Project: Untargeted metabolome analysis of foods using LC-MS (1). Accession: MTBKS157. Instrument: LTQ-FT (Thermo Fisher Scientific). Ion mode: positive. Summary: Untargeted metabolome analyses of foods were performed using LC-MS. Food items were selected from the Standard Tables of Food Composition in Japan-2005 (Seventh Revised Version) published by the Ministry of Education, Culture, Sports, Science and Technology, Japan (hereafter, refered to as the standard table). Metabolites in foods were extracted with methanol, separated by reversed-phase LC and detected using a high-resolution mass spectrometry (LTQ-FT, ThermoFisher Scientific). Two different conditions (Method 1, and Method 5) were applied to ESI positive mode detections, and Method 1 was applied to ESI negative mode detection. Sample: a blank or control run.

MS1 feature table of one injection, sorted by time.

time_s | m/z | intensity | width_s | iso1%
3653 | 422.256 | 2.9e3 | 12 | -
3653 | 611.949 | 2.3e3 | 378 | -
3655 | 394.243 | 2.2e3 | 51 | -
3657 | 394.615 | 2.6e3 | 40 | -
3657 | 392.287 | 2.5e3 | 8 | -
3657 | 359.261 | 2.3e3 | 57 | -
3659 | 690.550 | 3.4e3 | 43 | -
3661 | 440.267 | 3.7e3 | 28 | -
3661 | 396.259 | 3.0e3 | 25 | -
3661 | 387.219 | 2.4e3 | 17 | -
3661 | 480.704 | 2.3e3 | 73 | -
3661 | 1221.988 | 2.1e3 | 23 | -
3663 | 198.185 | 3.0e3 | 125 | -
3663 | 357.245 | 2.8e3 | 27 | -
3665 | 325.210 | 2.7e3 | 23 | -
3667 | 394.599 | 2.2e3 | 21 | -
3669 | 392.227 | 3.4e3 | 14 | -
3669 | 392.287 | 2.3e3 | 14 | -
3669 | 266.232 | 2.3e3 | 12 | -
3671 | 440.267 | 3.4e3 | 25 | -
3671 | 343.266 | 3.0e3 | 25 | -
3671 | 789.179 | 2.8e3 | 42 | -
3671 | 408.277 | 2.7e3 | 67 | -
3671 | 552.432 | 2.3e3 | 27 | -
3673 | 424.943 | 2.9e3 | 23 | -
3675 | 690.537 | 3.4e3 | 21 | -
3675 | 426.288 | 2.3e3 | 21 | -
3676 | 378.248 | 5.7e3 | 56 | -
3678 | 394.590 | 2.6e3 | 17 | -
3678 | 346.258 | 2.2e3 | 63 | -
3680 | 343.266 | 2.4e3 | 17 | -
3684 | 422.256 | 3.1e3 | 56 | -
3684 | 518.960 | 2.7e3 | 413 | -
3686 | 249.206 | 4.6e3 | 48 | -
3686 | 563.537 | 2.2e3 | 220 | -
3688 | 360.238 | 2.7e3 | 32 | -
3690 | 394.592 | 2.3e3 | 40 | -
3690 | 408.276 | 2.2e3 | 19 | -
3690 | 745.538 | 2.1e3 | 91 | -
3691 | 424.948 | 2.9e3 | 13 | -
